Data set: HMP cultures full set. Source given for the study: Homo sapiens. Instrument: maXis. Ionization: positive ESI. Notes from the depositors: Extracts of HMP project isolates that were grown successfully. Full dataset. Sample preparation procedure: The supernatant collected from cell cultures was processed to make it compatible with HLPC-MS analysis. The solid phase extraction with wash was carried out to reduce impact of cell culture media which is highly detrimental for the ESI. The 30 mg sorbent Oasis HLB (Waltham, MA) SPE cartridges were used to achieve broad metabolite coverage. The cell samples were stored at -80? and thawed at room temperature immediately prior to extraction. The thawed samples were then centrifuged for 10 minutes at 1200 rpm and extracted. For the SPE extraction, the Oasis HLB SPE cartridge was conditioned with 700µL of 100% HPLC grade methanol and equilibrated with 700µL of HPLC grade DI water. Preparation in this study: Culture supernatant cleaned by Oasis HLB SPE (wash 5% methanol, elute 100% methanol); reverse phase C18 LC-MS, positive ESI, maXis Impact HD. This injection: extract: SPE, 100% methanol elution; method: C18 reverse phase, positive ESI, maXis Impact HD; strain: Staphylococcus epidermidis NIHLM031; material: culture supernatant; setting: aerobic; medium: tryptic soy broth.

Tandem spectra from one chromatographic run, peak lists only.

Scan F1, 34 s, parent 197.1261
20-100%: m/z 98.0541 197.1261
5-20%: m/z 86.0924 87.0946 120.9191 124.1052 127.1065 142.1321 151.9744 154.0682 169.1323 171.9589 172.9726 191.0390

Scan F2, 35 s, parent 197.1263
20-100%: m/z 197.1261
5-20%: m/z 99.0583 116.9595 123.9647 124.1080 141.1328 169.1306
0-5%: m/z 130.9791 137.1004 153.0645 154.0649 154.9600 156.9847 171.0959

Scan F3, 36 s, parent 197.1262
20-100%: m/z 197.1266
5-20%: m/z 124.1054 154.0726 169.1265
0-5%: m/z 87.0935 123.0823 126.1704 146.0203 150.9681 155.0744 156.9843 162.9863 170.1344 172.9907

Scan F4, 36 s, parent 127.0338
20-100%: m/z 109.0245 127.0344
5-20%: m/z 84.9513 97.9888 102.0114 102.9616 108.0379 110.0139 116.0208 120.9789

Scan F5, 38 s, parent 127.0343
20-100%: m/z 109.0230 127.0344
5-20%: m/z 81.0255 84.9524 102.0115 108.0399 116.0238
0-5%: m/z 110.0275 117.9414

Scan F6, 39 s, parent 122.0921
20-100%: m/z 105.0634 122.0953
5-20%: m/z 103.0509 105.0291

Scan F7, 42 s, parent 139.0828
20-100%: m/z 139.0836
5-20%: m/z 106.9575 108.0606 109.0240 110.0627 121.0561 125.0248
0-5%: m/z 122.0517

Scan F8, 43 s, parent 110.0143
20-100%: m/z 86.9972 96.0026
5-20%: m/z 81.0627 99.0066 105.0077
0-5%: m/z 85.9986 86.8693 88.0013 90.9435 94.0071 97.0219 108.0146

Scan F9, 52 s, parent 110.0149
20-100%: m/z 86.9972 96.0028
5-20%: m/z 81.0256 85.9997 87.9984 88.0171 90.0015 90.9426 95.0078 99.0068
0-5%: m/z 97.0043 105.0102

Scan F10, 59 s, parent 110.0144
20-100%: m/z 86.9976 96.0040
5-20%: m/z 99.0065
0-5%: m/z 79.0466 82.9881 87.9983 90.9434 91.9465 95.0077 104.0119 108.0139

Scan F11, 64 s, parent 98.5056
20-100%: m/z 86.9980 96.0008
5-20%: m/z 77.9899 85.9999 90.9413 97.0032

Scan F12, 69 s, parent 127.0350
20-100%: m/z 109.0228 127.0346
5-20%: m/z 80.0018 81.0255 82.0302 84.9536 85.0179 99.0403 102.9658

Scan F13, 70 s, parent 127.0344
20-100%: m/z 84.9538 109.0228 127.0347
5-20%: m/z 81.0263 99.0433
0-5%: m/z 97.0211 102.9635

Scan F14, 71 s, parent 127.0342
20-100%: m/z 84.9538 102.9667 109.0229 127.0336
5-20%: m/z 81.0253 97.9882 108.9079 111.0458 120.9726 124.0222
0-5%: m/z 86.9517 97.0214

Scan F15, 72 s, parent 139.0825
20-100%: m/z 139.0841
5-20%: m/z 95.8874 108.0641 109.0661 111.0574 121.0687 126.0465
0-5%: m/z 96.0628

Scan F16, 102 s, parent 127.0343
20-100%: m/z 109.0247 127.0347
5-20%: m/z 81.0280 82.0545 84.0352 84.9539
0-5%: m/z 120.9767

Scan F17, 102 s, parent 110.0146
20-100%: m/z 86.9969 96.0029
5-20%: m/z 85.9996 87.0896 88.0170 97.0040 98.0197 100.0841 105.0107

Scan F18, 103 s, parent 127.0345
20-100%: m/z 109.0215 127.0343
5-20%: m/z 81.0237 84.0755 84.9544 124.0274
0-5%: m/z 82.0303 82.0611 100.0620 109.0056

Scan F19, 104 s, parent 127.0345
20-100%: m/z 127.0342
5-20%: m/z 84.9536 108.0360 109.0217
0-5%: m/z 81.0285 85.0509 110.0234 110.0541

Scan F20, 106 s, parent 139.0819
20-100%: m/z 121.0686 139.0826
5-20%: m/z 80.9366 81.0253 88.9486 95.0555 108.0625 109.0214 111.9633 113.9538 116.9622
0-5%: m/z 90.9209

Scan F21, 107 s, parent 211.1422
20-100%: m/z 211.1423
5-20%: m/z 86.0884 127.0859 138.1233
0-5%: m/z 98.0521 114.0698 114.0849 118.9620 127.0335 152.9483 153.0639 166.1257 183.1478 201.0154

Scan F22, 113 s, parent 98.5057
20-100%: m/z 86.9976 88.0157 90.9400 96.0024
5-20%: m/z 96.1199

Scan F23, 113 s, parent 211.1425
20-100%: m/z 211.1415
5-20%: m/z 86.0896 98.0562 115.0924 183.1438
0-5%: m/z 84.9539 86.0517 86.1084 99.0351 99.0882 104.9722 136.0611 186.9576 197.1047

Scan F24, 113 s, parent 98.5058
20-100%: m/z 86.9970 96.0031
5-20%: m/z 86.0011 90.9393

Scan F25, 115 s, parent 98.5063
20-100%: m/z 86.9980 96.0024
5-20%: m/z 96.0202

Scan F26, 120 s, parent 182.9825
20-100%: m/z 141.9540 159.9655
5-20%: m/z 88.9231 90.9412 106.9321 108.9483 127.1193 131.9718 141.0710 148.9737 160.9669 165.9793 169.0527 177.9759

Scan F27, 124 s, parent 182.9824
20-100%: m/z 131.9722 141.9545 159.9648 177.9789
5-20%: m/z 74.9468 88.9246 90.9409 100.9368 108.9539 113.9584 117.9554 148.9722 154.1333 169.0513

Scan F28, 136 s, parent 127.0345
20-100%: m/z 109.0209 127.0342
5-20%: m/z 81.0336 82.0515 84.9521 102.9645
0-5%: m/z 102.9459 108.0381

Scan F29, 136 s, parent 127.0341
20-100%: m/z 84.9519 109.0247 127.0340
5-20%: m/z 82.9999 99.0381 106.0226
0-5%: m/z 78.9747 85.0564 98.9667 110.0276 119.9357 124.0438

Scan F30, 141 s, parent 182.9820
20-100%: m/z 90.9389 113.9574 141.9524 159.9640 177.9762
5-20%: m/z 108.9378 108.9529 114.9810 117.9538 118.9338 128.1022 140.1019 144.9869 165.0916

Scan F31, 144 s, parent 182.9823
20-100%: m/z 131.9709 141.9538 148.9733 159.9647
5-20%: m/z 83.0405 86.0886 99.9434 113.0937 126.0291 132.0675 157.9697 161.0257 170.0273 177.9748

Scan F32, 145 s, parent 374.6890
20-100%: m/z 167.0786 215.0829 233.0900 244.1605
5-20%: m/z 89.0514 116.0684 156.0835 185.0932 217.1340 243.0852 302.9133 320.8976 330.8494 340.1235

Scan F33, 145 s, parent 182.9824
20-100%: m/z 141.9535 159.9667
5-20%: m/z 87.0493 97.9621 98.9698 106.9368 113.9589 114.9772 115.9661 131.9683 148.9591 154.9619 159.0339 160.0172

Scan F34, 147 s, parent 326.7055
20-100%: m/z 185.1629 244.1280
5-20%: m/z 86.0902 169.1346 191.1442 197.1177 197.1348 213.1598 227.0983 235.7482 245.1270 302.9424 305.0287 310.2130

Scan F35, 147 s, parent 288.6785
20-100%: m/z 86.0903 110.0660 116.0647 223.1524 251.1467
5-20%: m/z 80.9378 111.0633 136.0738 164.0165 167.0228 178.1274 197.1289 222.8585 224.1543

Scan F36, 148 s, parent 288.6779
20-100%: m/z 86.0894 110.0658 116.0644 223.1509 251.1493
5-20%: m/z 111.0658 178.1306 224.1518 252.1552
0-5%: m/z 87.0935 93.0376 161.1053 181.1055 234.9996

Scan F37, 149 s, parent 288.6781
20-100%: m/z 86.0893 110.0655 116.0647 223.1528 251.1493
5-20%: m/z 87.0915 93.0392 117.0684 161.1065 178.1322 183.1452 252.1550
0-5%: m/z 111.0679 224.1546

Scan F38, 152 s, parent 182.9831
20-100%: m/z 141.9529 149.9808 159.9644 177.9780
5-20%: m/z 86.0909 88.9152 89.9325 90.9395 99.0460 100.9374 114.9623 131.9638 140.0163 169.0573

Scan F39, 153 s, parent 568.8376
20-100%: m/z 226.1177 230.1124
5-20%: m/z 133.0573 198.1272 231.1142 245.1039 325.1105 339.2020 342.9950 416.8896 447.2551 452.2701 470.1977 500.2549

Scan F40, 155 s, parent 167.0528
20-100%: m/z 84.9523 139.1206 149.0417 151.0193 167.0539
5-20%: m/z 102.9598 134.0045 134.9498 146.0233 147.9734 151.0829 155.0182 157.0246 161.0781

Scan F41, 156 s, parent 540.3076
20-100%: m/z 200.1365 215.1373
5-20%: m/z 86.0786 113.1035 155.1128 183.1123 201.1483 216.1341 228.1279 229.1470 235.0817 309.2056 383.2412 417.7445

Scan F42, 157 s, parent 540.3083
20-100%: m/z 126.0496 200.1383 215.1364
5-20%: m/z 86.0831 101.0649 141.0978 155.1173 201.1199 211.1409 216.1523 228.1315 229.1368 294.1909 359.1990

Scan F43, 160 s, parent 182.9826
20-100%: m/z 154.1352 159.9647
5-20%: m/z 86.0469 105.0296 113.9600 128.1224 129.9519 131.9481 137.9668 141.9520 153.1341 160.9994 169.0467 176.9693

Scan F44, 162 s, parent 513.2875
20-100%: m/z 199.1428 245.1122
5-20%: m/z 84.0377 101.0631 120.0754 171.1461 200.1399 217.1270 292.1668 318.1837 342.1835 355.1572 356.1526 455.2670

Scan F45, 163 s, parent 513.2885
20-100%: m/z 171.1482 245.1124 455.2676
5-20%: m/z 84.0371 120.0741 195.1110 199.1399 217.1354 246.1207 342.1825 445.7715 446.9941
0-5%: m/z 319.1006 396.4418

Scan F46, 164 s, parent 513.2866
20-100%: m/z 171.1483 245.1121
5-20%: m/z 120.0827 199.1435 201.0043 236.0281 246.1189 341.6988 342.1786 352.6899 355.1616 357.9774 394.3153 454.2614

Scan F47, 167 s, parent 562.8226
20-100%: m/z 84.0361 120.0781 126.0532 171.1476 199.1082 199.1421 217.1358 227.0976 230.1168 292.1648 326.1744 342.1725 344.1805 358.2175

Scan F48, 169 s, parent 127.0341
20-100%: m/z 109.0227 127.0334
5-20%: m/z 84.9530 85.9555 102.9660 115.9380 120.9960
0-5%: m/z 108.0378 110.0265

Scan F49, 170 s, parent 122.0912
20-100%: m/z 105.0637
5-20%: m/z 106.0660 122.0926

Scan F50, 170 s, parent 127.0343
20-100%: m/z 108.0366 127.0347
5-20%: m/z 84.9508 109.0231 115.9377 120.9791

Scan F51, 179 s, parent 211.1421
20-100%: m/z 211.1410
5-20%: m/z 83.0638 86.0925 98.0522 114.0795 145.0580 183.1453 200.0970
0-5%: m/z 84.9501 154.0682 160.9841 167.1489 177.0061 184.1491

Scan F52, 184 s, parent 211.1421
20-100%: m/z 211.1419
5-20%: m/z 114.0840 138.1221 154.0676 183.1488
0-5%: m/z 83.0176 86.0825 98.0539 149.0565 153.0182 167.1506 181.0617 185.1645 197.1265

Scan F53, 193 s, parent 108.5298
20-100%: m/z 86.9977 96.0027
5-20%: m/z 77.9901 85.9998 89.9355 95.0012 95.9518 96.0364

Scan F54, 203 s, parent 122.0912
20-100%: m/z 105.0627
5-20%: m/z 98.9858
0-5%: m/z 97.0156

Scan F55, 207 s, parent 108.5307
20-100%: m/z 86.9981 90.8986 96.0050 105.0021

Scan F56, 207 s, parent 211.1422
20-100%: m/z 211.1414
5-20%: m/z 86.0889 98.0530 114.0875 127.0811 138.1251 156.0774 167.1589 173.9982 175.0778 183.1461
0-5%: m/z 125.0649 162.0056 189.0550

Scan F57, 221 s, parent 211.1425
20-100%: m/z 211.1414
5-20%: m/z 86.0893 98.0526 154.0698
0-5%: m/z 83.0371 87.0361 89.0520 113.0551 155.0755 162.9719 170.9398 171.9924 183.1462 194.1111

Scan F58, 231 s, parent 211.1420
20-100%: m/z 211.1411
5-20%: m/z 86.0893 98.0530 155.1464 183.1449
0-5%: m/z 107.0442 114.0921 135.1087 140.1565 154.0685 163.9783 168.9703 181.0414 194.0886

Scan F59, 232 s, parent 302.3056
20-100%: m/z 302.3092
5-20%: m/z 88.0708 256.9213
0-5%: m/z 112.9167 117.9812 152.1313 155.9743 170.9822 178.0202 216.0810 242.0746 259.9995 284.3013 297.0651

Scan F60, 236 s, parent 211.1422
20-100%: m/z 86.0911 211.1416
5-20%: m/z 98.0510 138.1160 154.0727 183.1438
0-5%: m/z 87.0781 114.0813 139.1247 168.1406 193.1267 194.8932 199.0618 201.0214

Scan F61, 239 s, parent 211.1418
20-100%: m/z 211.1422
5-20%: m/z 86.0898 98.0540 138.1249
0-5%: m/z 84.9497 97.0612 113.0665 149.0561 155.1516 157.0352 163.0176 169.0199 183.1425 199.0405

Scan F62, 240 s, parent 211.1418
20-100%: m/z 183.1439 211.1421
5-20%: m/z 86.0892 98.0562 137.0657 154.0682 183.0084
0-5%: m/z 138.1220 149.0580 153.0566 176.0319 176.9306 177.0206 189.9928

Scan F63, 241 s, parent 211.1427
20-100%: m/z 211.1411
5-20%: m/z 86.0881 98.0545 114.0874 154.0698 155.1510
0-5%: m/z 85.0586 115.9950 126.0747 138.1235 140.1071 149.0456 151.0065 155.0125

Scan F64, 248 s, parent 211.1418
20-100%: m/z 211.1426
5-20%: m/z 86.0909 114.0873 138.1255 154.0721
0-5%: m/z 96.0718 98.0508 118.9959 155.9408 168.9095 183.1469 187.1142

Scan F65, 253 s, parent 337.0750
20-100%: m/z 337.0742
5-20%: m/z 84.9551 211.1455 217.9745
0-5%: m/z 105.0247 134.9189 153.0419 169.1296 194.9412 212.9532 218.8992 220.9062 237.0912 294.2454

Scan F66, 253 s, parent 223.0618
20-100%: m/z 121.0244 142.0130 148.8922 151.0206 164.0902 171.0101 176.9771 186.0285 195.1510 197.9747 209.0031 209.0234 210.0073 214.9777

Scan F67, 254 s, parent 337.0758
20-100%: m/z 337.0760
5-20%: m/z 98.9779 110.9696 148.9855 171.0426 200.9886 226.0535 227.0415 247.0839 261.0002 298.1196 299.0856 331.1179 335.2167

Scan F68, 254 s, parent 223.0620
20-100%: m/z 91.0472 120.9631 149.0058 167.0516 207.0294 209.0096 223.0636
5-20%: m/z 159.0182 196.9967 198.9631 210.0078 216.9617 217.9951

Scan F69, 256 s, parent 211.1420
20-100%: m/z 211.1420
5-20%: m/z 86.0885 98.0536 183.1453
0-5%: m/z 83.0148 84.9499 105.0272 113.0666 114.0825 130.9287 138.1193 161.9993 190.0886 191.0386

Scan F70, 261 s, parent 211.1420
20-100%: m/z 211.1404
5-20%: m/z 86.0909 98.0534 114.0847 183.1416
0-5%: m/z 127.0816 136.0639 138.1368 154.0699 155.0919 165.9770 184.1465 185.1617 194.1245

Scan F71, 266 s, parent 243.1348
20-100%: m/z 243.1340
5-20%: m/z 120.0775 164.0310 170.9923 172.9503 181.0928 202.0250 204.9935 210.0128 215.9398 225.1869 226.1719 227.1493 233.0999

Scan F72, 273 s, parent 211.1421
20-100%: m/z 86.0885 211.1415
5-20%: m/z 114.0874 143.9964 183.1168
0-5%: m/z 98.0539 125.0618 140.1414 142.0183 154.0627 183.1409 198.0107 201.9394 204.9704

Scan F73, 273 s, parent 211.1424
20-100%: m/z 211.1416
5-20%: m/z 86.0898 98.0529 183.1485
0-5%: m/z 81.0271 114.0861 126.0748 153.0591 155.1467 155.9986 168.0996 185.1657 193.0303 205.9715

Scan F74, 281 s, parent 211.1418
20-100%: m/z 211.1410
5-20%: m/z 86.0901
0-5%: m/z 80.9403 98.0526 130.0916 138.1225 146.9928 149.9379 154.0694 155.1480 165.1597 169.0916 187.0529 201.9628

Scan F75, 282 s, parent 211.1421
20-100%: m/z 211.1416
5-20%: m/z 86.0893 183.1487
0-5%: m/z 98.0527 135.0805 138.1267 154.0715 155.0771 162.0055 165.9845 186.0342 189.0523 190.9899 191.1745

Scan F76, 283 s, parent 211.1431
20-100%: m/z 211.1409
5-20%: m/z 86.0889 138.1249
0-5%: m/z 84.9496 98.0461 112.0241 131.9152 147.9916 153.0853 160.9195 167.1419 168.0696 183.1450 189.0841

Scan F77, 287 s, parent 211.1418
20-100%: m/z 211.1409
5-20%: m/z 86.0889 98.0550 183.1507
0-5%: m/z 84.0728 134.9188 138.1219 138.1367 154.0663 155.1495 174.1201 187.0302 187.9894 195.1241

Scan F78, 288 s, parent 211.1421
20-100%: m/z 211.1429
5-20%: m/z 86.0887 138.1256 178.9940 181.1796 189.0895
0-5%: m/z 96.0706 114.0847 127.0834 140.1332 179.9582 183.1443 197.1906 204.9944

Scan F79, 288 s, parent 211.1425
20-100%: m/z 86.0892 211.1416
5-20%: m/z 96.0816 98.0560 114.0870 154.0720 179.0111 183.1151 183.1486 205.9970
0-5%: m/z 145.9814 162.0033 162.8958 187.0214

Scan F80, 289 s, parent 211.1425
20-100%: m/z 211.1414
5-20%: m/z 114.0888 147.0838 154.0710 166.0608 169.0159 178.0064
0-5%: m/z 84.9523 86.0907 98.0630 130.9972 149.0084 163.1384 200.0439

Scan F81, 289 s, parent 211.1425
20-100%: m/z 211.1413
5-20%: m/z 86.0895 143.9972 154.0708
0-5%: m/z 82.9364 84.9505 87.0921 88.9430 98.0551 150.9520 153.0656 180.0710 183.1476 206.9125

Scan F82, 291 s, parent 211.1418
20-100%: m/z 211.1416
5-20%: m/z 86.0904 154.0704 155.1450 193.0984
0-5%: m/z 121.0278 143.9952 155.0588 155.8772 164.0681 179.1145 183.1210 183.1445

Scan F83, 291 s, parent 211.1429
20-100%: m/z 211.1415
5-20%: m/z 138.1207 143.9936 153.0536 155.1446 183.1447
0-5%: m/z 125.0653 130.9887 151.0250 152.9964 154.0713 155.0704 156.1479 172.0107

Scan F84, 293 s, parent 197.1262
20-100%: m/z 154.0722 197.1273
5-20%: m/z 98.0493 131.9460 142.9568 169.1290 169.9841 171.9738 184.0636
0-5%: m/z 124.1036 141.0603 143.0807 156.9644 172.9630

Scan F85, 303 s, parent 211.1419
20-100%: m/z 211.1437
5-20%: m/z 86.0934 132.0289 183.1389
0-5%: m/z 114.0868 122.0546 147.9438 158.0237 166.1209 178.0348 185.0863

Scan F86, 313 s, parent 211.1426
20-100%: m/z 211.1408
5-20%: m/z 80.0414 86.0875 98.0551 169.1290 183.1448
0-5%: m/z 84.9501 153.0642 161.9939 195.0974

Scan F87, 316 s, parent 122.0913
20-100%: m/z 105.0637 122.0926
5-20%: m/z 79.0471 105.0359 113.9596
0-5%: m/z 112.9768

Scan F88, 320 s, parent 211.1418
20-100%: m/z 211.1414
5-20%: m/z 86.0908 87.0933 98.0551 154.0700 172.9510 190.0160
0-5%: m/z 125.0671 149.0066 155.1483 167.1551 183.1487 186.9863 194.1213

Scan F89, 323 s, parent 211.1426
20-100%: m/z 211.1409
5-20%: m/z 86.0909 98.0536 183.1447
0-5%: m/z 95.0839 114.0895 127.1367 154.0696 155.1601 169.0946 187.9588 196.9263 197.1213

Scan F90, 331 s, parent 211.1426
20-100%: m/z 211.1407
5-20%: m/z 86.0880 139.1295 154.0695 167.0074 183.1353 206.9762
0-5%: m/z 107.9638 128.9816 152.0587 184.1466 184.9921 196.9451 197.9362

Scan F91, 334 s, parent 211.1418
20-100%: m/z 211.1411
5-20%: m/z 86.0898 112.1090 114.0838 138.1304 154.0703 183.1065 183.1470
0-5%: m/z 145.9906
